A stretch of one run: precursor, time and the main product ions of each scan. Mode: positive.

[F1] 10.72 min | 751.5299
749.5248/609
748.5599/857
693.5008/857
692.4990/3718
691.4946/9999
580.3771/651
579.3627/1544
573.5770/1027
567.3569/846
566.3566/996
565.3468/6015
453.2330/1802
439.2089/955
427.3810/563
424.3185/718
341.2021/645
336.3381/573
327.0805/934
305.0952/687
257.2333/743
250.1868/516
194.0963/691

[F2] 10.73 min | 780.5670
778.5589/3549
776.5463/2479
740.6697/1380
719.5410/1943
608.4949/1394
583.8397/1549
551.4914/1535
549.4974/4170
455.2964/1691
411.3739/1493
367.2032/1648
355.0701/2479
334.1418/1422
304.1497/1803
302.9891/1633
298.1547/1352
286.9645/1409
265.0714/1648
250.1385/1661
207.1073/1719
185.0807/3747
184.0753/9999

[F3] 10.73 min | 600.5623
598.5715/1260
598.5255/1466
585.5178/1126
582.5782/2341
565.5352/1333
564.5372/1822
544.4443/845
472.9661/1111
454.3884/829
437.3912/1704
413.2134/859
411.3710/1289
301.2900/1244
300.3003/2651
285.2577/1304
284.3046/1393
283.2972/2519
282.2809/9999
265.2790/2519
264.2699/6518
263.1432/1081
254.2491/1555

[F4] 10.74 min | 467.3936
408.3847/2202
407.3711/8007
311.2787/2348
297.2742/2512
271.2481/3303
269.2302/4780
255.2180/4372
242.2014/1909
229.1971/5107
217.1954/2479
216.1854/1900
215.1839/8710
205.1978/4682
204.1855/2512
203.1832/7016
201.1684/4184
191.1818/8676
190.1705/2007
189.1658/9999
187.1504/1990
177.1666/2578
175.1521/4909

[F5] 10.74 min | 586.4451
531.3857/1116
530.3824/3174
476.3256/345
475.3227/2536
474.3181/9999
419.2581/802
418.2582/2612
362.1980/410

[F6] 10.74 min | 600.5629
598.5232/803
597.3809/927
583.5509/1088
582.5536/3252
565.5470/1533
564.5577/2719
532.9769/1322
369.2485/1248
318.3063/865
301.2962/1174
300.2916/2571
295.2700/915
283.2939/2373
282.2820/9999
266.2590/1224
265.2678/3510
264.2715/2805
263.1643/878
253.2787/878
252.2872/1211
251.2066/1113
193.1919/927

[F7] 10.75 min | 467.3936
467.3877/1282
407.3747/7363
283.2445/1582
271.2450/2995
269.2299/1804
259.2471/1286
257.2288/2536
255.2153/1920
245.2290/3708
243.2095/1756
231.2128/1936
229.2005/1882
217.1992/4345
216.1835/1798
215.1827/6879
205.1966/3296
203.1815/8573
201.1669/1461
192.1887/1429
191.1811/7934
189.1669/9999
187.1481/1466

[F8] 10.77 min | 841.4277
823.4249/1418
769.3442/598
761.6081/723
714.2960/848
676.6892/765
676.3687/2683
675.3509/1905
620.3568/862
620.2941/2336
619.3045/9999
574.8760/1029
565.2796/612
565.2316/3032
564.2336/4853
563.3943/1015
563.2294/9804
474.3120/918
471.2433/918
457.1748/723
415.1890/2267
394.2261/848
305.1796/765

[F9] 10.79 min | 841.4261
839.6218/863
769.3502/685
711.2755/669
677.3677/818
675.3734/1651
626.3824/1175
620.2933/2232
619.2912/7958
564.2437/1517
563.2370/9999
561.2804/536
436.2869/610
423.1965/625
368.2695/1027
339.1510/982
287.1694/833
275.1090/952

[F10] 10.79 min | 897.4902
732.4402/375
731.4365/321
711.3140/446
678.3832/714
677.1501/375
676.3723/2883
675.3621/3847
621.3098/1161
620.5478/446
620.2996/1134
619.2999/9999
566.2403/509
565.2429/607
565.2235/482
564.2327/1357
563.2372/8793
529.3229/634
513.2704/527
415.1780/3420
297.1193/893
205.1234/652
114.9429/384

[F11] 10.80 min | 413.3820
413.3855/9999
395.3748/9477
355.2295/1117
329.3227/2759
283.2417/1455
269.2296/1590
253.2018/1285
242.1989/1337
241.1991/3012
229.2021/1861
228.1843/1675
219.2157/1201
217.1989/1675
217.1631/1929
213.1669/2453
203.1463/1269
201.1645/1185
199.1489/2505
185.1425/1827
177.1621/1319
177.1304/2910
173.1357/1252

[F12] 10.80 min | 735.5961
735.6000/1681
691.4847/657
652.5287/751
651.5284/1326
550.4827/679
549.5004/3403
521.3919/3183
493.3963/939
409.2782/1138
392.2646/1106
391.2662/9999
389.2648/616
364.2571/720
363.2783/1033
339.3264/605
279.1392/939
270.2457/1252
253.1174/605
252.1503/1054
248.2482/679
205.1248/898
163.1574/1346

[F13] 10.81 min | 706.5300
706.5360/9999
692.5004/4477
691.4982/8808
595.4172/2132
594.4069/1854
580.3795/2807
579.3657/2807
566.3438/2239
565.3455/5693
550.4026/1510
537.4886/1669
465.2649/1152
453.2239/6503
362.2100/1351
350.1303/1338
334.1592/1496
328.2359/1603
327.0820/1178
322.1350/1284
304.1209/1444
299.0609/1589
177.1206/1589

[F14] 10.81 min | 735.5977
735.5955/3645
732.7552/1219
732.4211/1421
695.4506/1076
651.5349/2080
624.4763/1291
551.5229/1836
550.4901/3313
549.4968/6440
521.3992/1893
493.4130/1708
427.2900/1105
410.2714/2095
409.2721/1593
401.2105/1449
392.2681/1793
391.2692/9999
363.2583/1391
345.2635/1391
279.1443/2252
277.1842/1234
191.1319/1291

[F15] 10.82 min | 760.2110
757.5862/1376
728.5090/1127
646.4674/1507
646.4274/1200
617.5259/1215
515.4155/1361
429.0984/2386
419.9966/1157
374.1162/1405
356.0731/3850
355.0752/9999
341.0211/1888
300.0808/1727
299.0715/6367
285.0149/2064
283.2702/1727
239.1023/1361
228.0292/1537
225.0479/3410
223.0682/2956
201.1723/1537
197.1403/1332

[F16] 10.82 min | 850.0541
847.6296/1747
847.5549/1225
809.0135/2993
808.0085/9999
758.0193/1385
726.3793/1265
637.5965/803
565.3138/1064
546.3618/1666
499.3071/1385
438.2383/2048
365.2641/1405
356.0975/2309
355.0802/1908
349.2649/1485
343.0242/1104
342.0309/1426
335.1530/1345
300.0717/964
299.1607/2088
299.0578/823
223.0764/944

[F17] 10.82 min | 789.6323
789.6300/9999
787.4826/334
692.5018/473
688.4742/376
624.4086/355
620.3125/464
579.6108/380
554.0461/384
549.0302/371
536.9685/561
535.9696/604
534.9780/853
455.2219/355
430.1017/334
400.9988/561
362.2022/380
348.1840/511
310.2848/1102
309.2880/886
283.2675/338
237.0766/325
219.1758/629

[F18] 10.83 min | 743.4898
743.4879/1000
623.3744/632
601.5182/981
600.5281/915
599.5175/698
589.3009/1132
582.3860/792
572.4333/877
571.4689/2009
551.5120/1330
550.4947/2859
549.5005/3906
541.4236/651
476.2519/622
313.2097/1103
311.1410/1359
305.0985/688
273.2288/773
263.2524/651
227.0542/859
201.1655/934
195.0049/9999

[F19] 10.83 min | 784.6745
619.3186/322
565.2256/483
564.2314/508
563.2374/610
507.3432/318
312.2908/368
310.2840/1795
310.2563/356
309.2833/9999
290.2825/334
203.1866/322
184.0763/398

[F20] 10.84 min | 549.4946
547.5004/1114
547.3098/807
546.5000/666
507.8788/421
491.3246/719
485.1208/474
477.2636/632
467.3643/447
451.3487/579
391.9339/553
347.3465/605
336.2087/509
323.1484/1806
306.1583/833
305.1413/9999
262.2565/825
194.0170/842
193.0161/4587

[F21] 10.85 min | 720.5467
720.5502/9462
705.5034/1651
610.4126/1054
609.4211/875
608.4216/4123
580.3667/623
579.3687/1120
565.4516/889
564.4313/1804
551.4988/1160
550.5002/2771
549.4942/9999
548.4272/1326
548.3891/1088
452.3092/736
436.2698/1127
392.2820/1267
373.2578/657
325.2800/849
324.1447/856
306.1345/862
278.1398/669

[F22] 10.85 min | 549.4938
549.4954/866
547.5615/793
547.3569/1572
514.5432/620
413.3911/1169
397.3748/678
394.1926/1817
385.3491/895
373.2542/1356
323.2665/779
323.1514/2380
307.1584/577
307.1070/981
306.1460/1673
305.3156/995
305.1453/9999
299.2442/895
251.2601/923
213.1611/1111
194.0150/1039
193.0178/4084
177.1671/1255

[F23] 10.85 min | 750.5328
748.5385/743
747.5991/502
747.5621/463
711.4210/511
693.5116/1650
692.6428/598
692.4915/5488
691.4954/9999
593.3738/612
591.5529/617
580.3817/738
579.3671/3100
566.3531/1225
565.3535/4404
471.1682/545
454.2226/1186
453.2242/1027
439.2040/651
408.3107/825
383.1438/560
341.2545/502
327.0804/612

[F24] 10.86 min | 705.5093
705.5084/2309
703.5451/1056
703.4831/640
692.5004/3921
691.4926/9999
581.3702/1141
580.3729/1118
579.3733/6078
566.3555/1252
565.3489/4814
537.4893/708
454.2241/584
453.2337/1489
439.2023/966
355.0739/1000
328.0839/781
327.0843/595
313.2698/595
267.0032/562
263.2367/590
225.0504/601
223.0715/742

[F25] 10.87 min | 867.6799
865.7247/959
865.6858/1035
864.7913/959
727.4094/871
600.3104/1056
509.1793/882
436.2352/4062
393.2134/828
381.1810/1929
380.1826/3942
378.1523/915
364.1591/948
363.1652/1274
362.1652/9999
360.1444/1601
355.0733/904
334.1727/1329
323.1193/980
316.1581/2331
300.1743/773
241.0939/915
213.0583/1089

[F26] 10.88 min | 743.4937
743.4987/1521
601.5204/401
601.3172/323
600.5230/856
599.5103/916
572.4824/644
571.4755/1958
552.5018/509
551.5040/1922
550.4981/3276
549.4978/4650
411.3676/353
401.2092/359
306.2833/308
260.1596/443
196.0128/341
195.0053/9999

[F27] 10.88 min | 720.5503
720.5485/9999
718.6509/529
706.5073/886
705.5123/1677
704.5018/503
703.4964/961
609.4318/1772
608.4212/7206
579.3774/703
566.4112/503
550.5015/2114
549.4977/5605
548.4031/1061
523.4783/953
496.3008/1672
453.2303/899
436.2747/1157
390.2681/778
384.1466/487
324.1464/1057
195.0089/587
177.1653/520

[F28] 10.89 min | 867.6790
865.6764/784
837.5787/754
765.4973/621
467.3965/643
437.2444/754
421.2894/658
381.1830/917
380.1748/5698
363.1653/2129
362.1650/9999
360.1456/835
344.2134/591
344.1513/1389
335.1691/591
316.1586/2912
290.1849/1197
288.1632/658
271.1124/613
242.0256/710
241.1403/724
224.1609/850
201.1352/651

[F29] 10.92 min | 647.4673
647.4658/9999
645.4813/271
592.3889/323
570.3135/315
451.3467/287
443.3015/570
442.2986/346
441.3045/1474
403.2428/684
387.2509/307
381.3389/307
377.2086/287
347.1747/920
346.1790/299
309.2059/299
283.2643/271
238.1093/503
235.0459/346
219.1713/271
217.1618/338
193.1288/433
189.1671/1117

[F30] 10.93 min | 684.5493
682.5522/699
665.6169/572
608.3824/680
577.3773/514
500.5231/451
435.1490/654
377.3214/470
360.0387/673
343.2337/648
295.1192/781
279.1200/514
265.1434/489
259.2408/546
241.0682/1067
240.0646/1855
239.0581/9999
223.1672/540
222.0479/635
221.0464/3874
211.0612/978
195.0696/1689
193.0524/476

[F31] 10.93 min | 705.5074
703.5190/760
692.5009/2248
691.4960/9999
593.3773/907
581.3690/597
579.3641/5058
577.3447/570
566.3651/1694
565.3500/4621
537.5181/581
537.4929/603
454.2316/961
453.2218/5732
445.2676/532
440.2473/521
440.2095/554
439.2021/864
327.0850/2124
299.0606/978
285.0101/826
223.0598/619
205.1935/570

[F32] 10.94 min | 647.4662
647.4666/9999
645.6202/212
645.5741/256
591.3978/1157
586.4437/164
535.3295/319
503.3297/172
480.4390/281
443.3047/345
442.2952/746
441.2975/2004
424.2167/287
415.3680/189
385.2277/715
367.2437/187
349.8210/212
347.1835/571
311.0843/207
291.1125/402
235.0663/339
225.0909/267
191.1828/247

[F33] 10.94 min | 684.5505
681.4363/548
667.3751/399
615.5013/528
519.3845/347
384.1460/435
313.1289/629
295.1224/1294
278.1193/338
275.1667/403
263.0649/367
258.0799/338
257.0692/1048
251.1264/391
242.0693/338
241.0672/681
240.0599/1100
239.0588/9999
232.0800/375
223.0641/488
221.0441/1254
193.1817/439
193.0553/947

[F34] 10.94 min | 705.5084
705.5038/1565
703.5164/1165
692.4972/1741
691.4928/9999
604.4473/423
593.3826/679
590.4482/450
580.3771/648
579.3654/5092
566.3659/1394
565.3556/4213
492.3368/427
454.2226/922
453.2301/2932
440.2178/513
439.2113/760
383.3651/463
355.0821/765
327.0848/1965
285.0338/414
228.1528/450
207.1848/508

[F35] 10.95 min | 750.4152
712.3901/1577
711.3877/5869
710.3902/5546
709.3890/9999
693.4943/306
692.5038/1023
691.4932/1572
565.3491/485

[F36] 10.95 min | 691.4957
691.4954/5327
689.5032/9999
593.3906/843
580.3854/1075
579.3644/3005
578.3857/1260
577.3784/2622
575.5075/894
567.3589/514
566.3596/769
565.3967/648
565.3487/5922
465.2578/1543
454.2301/1139
453.2248/2644
441.2164/685
440.2134/616
439.2046/2311
377.1877/472
328.0999/741
327.0846/2995
203.0226/565

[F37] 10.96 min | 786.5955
786.5920/9999
784.6448/706
784.5745/3623
784.5121/620
729.5416/627
674.4591/977
483.3825/1241
376.1745/640
351.2216/713
333.2121/765
318.1410/1142
316.1936/574
310.2839/720
309.2857/3657
307.2747/1116
307.1501/884
290.1391/957
279.0938/1577
241.2233/812
238.0916/620
235.1008/871
170.0638/581

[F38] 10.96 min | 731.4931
731.4937/4074
729.5201/2334
728.5045/3986
727.4810/2226
692.5191/2585
617.5069/1742
559.5079/1670
539.4944/2243
538.4908/1957
537.4932/5566
520.3324/1885
459.3396/1742
361.1212/1849
350.2989/1759
336.6859/1938
307.2097/1938
289.1673/1687
288.2035/1633
250.1207/2423
245.1962/1579
195.0066/9999
193.1602/1831

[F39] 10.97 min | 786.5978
786.5929/9999
784.5642/2007
730.5318/463
675.4554/603
674.4672/511
615.4980/463
575.5127/507
484.3207/458
369.2249/482
351.2198/540
336.1476/569
323.2251/463
311.3020/468
310.2829/666
309.2881/3005
305.2127/646
299.1222/641
283.2647/487
281.1085/473
279.0921/1114
213.1638/550
191.1898/603

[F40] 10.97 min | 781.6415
779.5605/1167
778.5913/963
392.2078/861
337.2240/987
337.1495/2270
336.1469/9999
319.1406/1621
318.1384/2951
316.1277/2240
309.2849/3313
295.1756/877
291.1404/869
290.1418/4565
279.1038/893
275.1488/869
262.1491/1143
246.1492/1637
245.1443/1667
244.1358/3257
240.2449/799
185.0805/1511
184.0771/1715

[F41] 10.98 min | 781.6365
392.2059/1114
390.2029/834
358.0762/913
337.1474/1279
336.1473/9999
334.1271/1056
319.1476/1380
318.1459/1423
316.1213/1460
309.2834/1517
308.1586/1560
291.1461/2502
290.1467/3486
279.0878/1769
276.2061/805
274.1155/769
272.1311/1215
247.1541/769
246.1515/3164
244.1417/1359
195.1425/892
184.0765/2795

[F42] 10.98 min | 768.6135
766.5759/1311
766.4861/1985
765.5215/1263
765.4706/4794
706.5074/1557
705.5114/1291
580.3720/1937
579.3587/1605
480.3332/1861
442.2850/1311
425.2775/1557
424.2737/5234
369.2134/1434
350.1995/2459
340.1422/1671
323.1299/2734
322.1312/5043
304.1278/2954
294.1393/3723
279.1453/2042
278.1452/9999
232.1385/1452

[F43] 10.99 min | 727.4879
727.4941/9281
725.6593/920
725.4935/2663
707.5153/1359
706.5096/856
706.3223/802
590.2504/1401
580.4039/1166
561.4913/952
550.5093/1144
538.4963/1722
537.4933/9999
536.4858/1444
522.3715/1027
417.3222/802
357.2620/973
327.0819/813
288.2355/984
279.1905/941
251.0438/1208
227.2013/931
195.0068/2632

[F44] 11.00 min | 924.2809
922.0218/9999
445.1247/808
430.0983/584
429.0919/2048
416.0380/455
415.0391/471
373.0896/702
372.1102/737
371.1043/1645
361.0285/718
360.0339/761
359.0334/2440
357.0741/1063
356.0746/2629
355.0743/5395
341.0256/834
300.0619/577
299.0692/914
297.0860/688
285.0120/910
281.0600/541
223.0728/1063

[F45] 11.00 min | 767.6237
765.5265/3296
765.4798/7353
727.4972/2167
707.5150/1660
706.5145/3650
705.5093/5878
580.3777/2927
579.3690/5844
425.3013/2091
424.2691/5400
378.1922/1977
340.2125/2002
323.1335/2218
322.1306/9823
304.1211/2433
294.1368/4448
279.1417/4929
279.0835/2230
278.1423/9999
276.1294/2585
250.1443/2597
198.9754/2661

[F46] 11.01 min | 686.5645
684.6388/316
577.3737/881
466.3841/605
313.1400/391
307.2610/329
297.1385/1026
296.1164/311
259.0786/444
257.0659/488
242.0787/1202
241.0746/9999
239.0582/1932
224.0676/1036
223.0629/3615
221.0488/3908
213.0722/608
197.0832/2106
196.0681/490
195.0684/3220
179.0365/393
169.0965/365

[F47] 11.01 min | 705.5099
705.5172/4443
703.6875/656
703.5114/3337
702.5295/746
692.4962/3003
691.4899/7929
644.5278/656
593.3707/688
581.3664/624
580.3694/1621
579.3666/9999
566.3572/1665
565.3542/3415
561.4937/829
453.3349/733
453.2285/4604
438.2000/669
356.0788/624
328.0865/1003
327.0826/3420
266.9972/669
225.0783/733

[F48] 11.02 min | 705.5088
705.5133/6435
703.5153/1313
692.5564/539
692.4902/2551
691.4902/7626
581.3750/630
580.3695/4004
579.3639/9999
565.3545/5146
562.5074/669
561.4847/956
467.2441/435
454.2280/748
453.2251/6030
441.2128/456
440.2276/487
439.2113/487
355.0749/713
327.0827/2326
293.2124/535
251.0473/870
242.0806/474

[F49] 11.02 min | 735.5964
735.6020/908
733.5554/385
652.5483/603
651.5350/796
623.4813/771
577.4882/366
550.4927/1682
549.4932/9999
521.4047/2101
497.2891/737
409.2749/1988
392.2647/997
391.2659/6093
325.2870/433
325.2732/408
299.2628/455
297.1443/494
279.1367/893
257.2295/874
233.1349/576
225.1671/371
195.0060/1050

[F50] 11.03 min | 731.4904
729.4965/3010
728.4918/8476
727.4899/5156
652.5346/972
651.5362/3193
578.4373/771
577.4634/1238
539.4963/1156
538.5115/2320
537.4875/3064
521.4001/6557
493.4001/881
409.2737/3100
392.2661/1385
391.2648/6879
255.1342/945
247.0638/734
223.0588/890
222.1587/743
221.2455/1037
197.1602/862
195.0058/9999

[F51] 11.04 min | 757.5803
757.5784/9999
755.5886/197
646.4472/327
645.4500/1056
617.5255/185
613.2856/204
593.9623/204
531.1740/192
431.2655/204
407.3668/252
389.2639/222
385.1715/192
374.2306/226
349.2195/197
309.2841/206
284.2301/213
259.2093/183
255.2105/190
251.2028/188
241.1463/215
241.0846/252
233.1925/311

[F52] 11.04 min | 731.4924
731.5008/1247
729.4969/5937
728.4952/9999
727.5045/2851
651.5551/2328
623.4731/2169
619.5240/831
539.5023/2402
539.4085/939
538.4957/1820
537.5001/5053
521.3953/2925
497.2799/1546
493.4106/848
409.2811/2983
391.2654/1712
373.2674/997
269.1538/931
237.1880/1421
196.0111/1521
195.0054/9594
173.1335/931

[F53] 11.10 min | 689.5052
689.5036/9999
686.4530/282
579.4706/253
579.3811/1031
578.3747/1077
577.3760/3247
566.3646/262
565.3521/676
465.2555/692
453.2193/314
439.2002/273
395.2288/253
242.0765/223
241.0742/1088
240.0699/223
231.1365/216
224.0657/223
223.0697/309
198.0902/489
197.0857/564
195.0721/432
169.0560/212

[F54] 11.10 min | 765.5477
765.5460/558
762.5864/480
707.5090/1190
706.5050/3457
705.5109/9999
587.3702/583
580.3711/1606
579.3676/6103
537.4969/441
480.3608/627
454.2550/519
453.2184/970
424.2743/1636
396.2780/720
389.3274/455
383.1393/1156
339.2920/455
327.0878/627
322.1356/627
297.0899/465
218.1652/524
198.9758/896

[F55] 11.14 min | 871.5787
856.5245/677
669.4964/1027
613.5123/595
594.2800/3408
593.2894/9999
593.2488/1027
592.2659/1396
586.3710/1643
575.4355/1376
556.3687/1294
519.3734/1232
487.3571/2239
486.3551/1006
430.2863/986
427.2251/2012
408.2491/1232
401.1347/760
394.3005/1294
328.2909/1889
319.0911/1376
275.2813/2156
207.1620/1499

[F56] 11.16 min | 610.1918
489.0708/755
420.9968/1022
419.0016/2378
415.0455/1626
401.9995/970
400.9904/2651
357.0762/3117
356.0729/2230
355.0743/9999
344.9762/1191
303.0174/792
301.0665/979
300.0712/1470
299.0664/5361
287.0110/1169
286.0143/822
285.0120/6630
281.0543/1485
267.0048/1448
240.1021/761
239.0994/5810
221.0863/887

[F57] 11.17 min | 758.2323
504.1083/1005
457.3615/1323
430.0935/1108
429.0988/2041
416.0428/2276
415.0436/6391
360.0455/1036
360.0228/1323
359.0332/5068
356.0743/1241
355.0769/3742
344.9833/1395
341.0235/2624
302.0698/1036
301.0607/1600
300.0682/2174
299.0653/9999
285.0174/1323
283.0567/1046
281.0534/3220
239.0971/4101
225.0458/2646

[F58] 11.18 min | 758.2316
504.1230/1542
475.0092/1246
429.0945/3379
417.0394/1542
416.0489/2134
415.0383/4960
360.0325/3186
359.0334/7162
356.0781/1417
355.0756/4523
341.0251/5288
300.0665/5419
299.0649/9999
285.0099/1861
283.0556/1954
282.0524/2998
281.0542/4704
267.0086/1410
239.0995/3325
225.0484/2976
223.0657/1830
221.0901/2180

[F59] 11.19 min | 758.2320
503.1117/729
429.0963/2264
417.0400/1763
416.0464/1448
415.0410/4973
361.0367/1443
360.0341/1748
359.0330/7538
356.0777/1012
355.0752/4685
344.9820/1123
343.0153/1045
341.0236/2883
301.0641/729
300.0682/2817
299.0656/9999
285.0122/2112
281.0545/3745
240.0970/664
239.0976/4648
225.0461/2597
221.0900/1867

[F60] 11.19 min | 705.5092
705.5105/8222
703.5178/2058
691.4921/939
581.3765/679
580.3664/4111
579.3646/9999
463.2910/1086
462.2930/1634
454.2317/2351
453.2231/5546
434.2974/4631
416.2874/952
351.1657/679
350.1637/1481
328.0789/690
327.0813/2968
323.1706/1214
322.1686/4831
304.1589/3020
287.1538/657
286.1481/3498
245.1189/1050

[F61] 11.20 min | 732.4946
730.6208/1070
730.4940/6191
729.9753/1178
729.4999/6708
728.6637/961
728.4940/8446
717.5106/1022
567.3513/1117
561.4996/1863
559.4657/1394
538.5034/1659
537.4961/2751
440.3595/865
439.3793/1262
420.9889/914
380.2612/865
339.2899/865
307.1115/1094
295.1472/1106
206.1570/1214
195.0053/9999
189.1701/1106

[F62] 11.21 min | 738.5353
599.5146/398
551.5052/1645
550.4977/3838
549.4956/9999
547.4752/494
409.2950/308
392.2819/361
325.2800/404
309.2858/494
299.2651/538
233.2238/390
198.9837/320
195.0052/925

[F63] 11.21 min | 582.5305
582.5314/664
580.5406/1086
566.5423/1449
549.3951/1026
543.3550/965
483.4263/1409
433.4308/1388
427.3630/925
421.2626/1167
415.3782/1971
401.3432/1529
398.9596/745
388.3286/2234
387.3112/1307
350.3093/1810
348.3055/3903
347.2958/9999
329.3261/2073
307.0470/1810
299.2769/965
237.1144/1086
175.0753/1750

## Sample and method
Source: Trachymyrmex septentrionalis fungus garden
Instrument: maXis
Study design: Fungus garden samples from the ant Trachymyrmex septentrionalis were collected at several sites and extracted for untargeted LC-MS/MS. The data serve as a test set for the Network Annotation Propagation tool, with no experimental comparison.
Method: C18 reversed phase, ESI, maXis Q-TOF
Extract: dichloromethane/methanol
Material: fungus garden
Title: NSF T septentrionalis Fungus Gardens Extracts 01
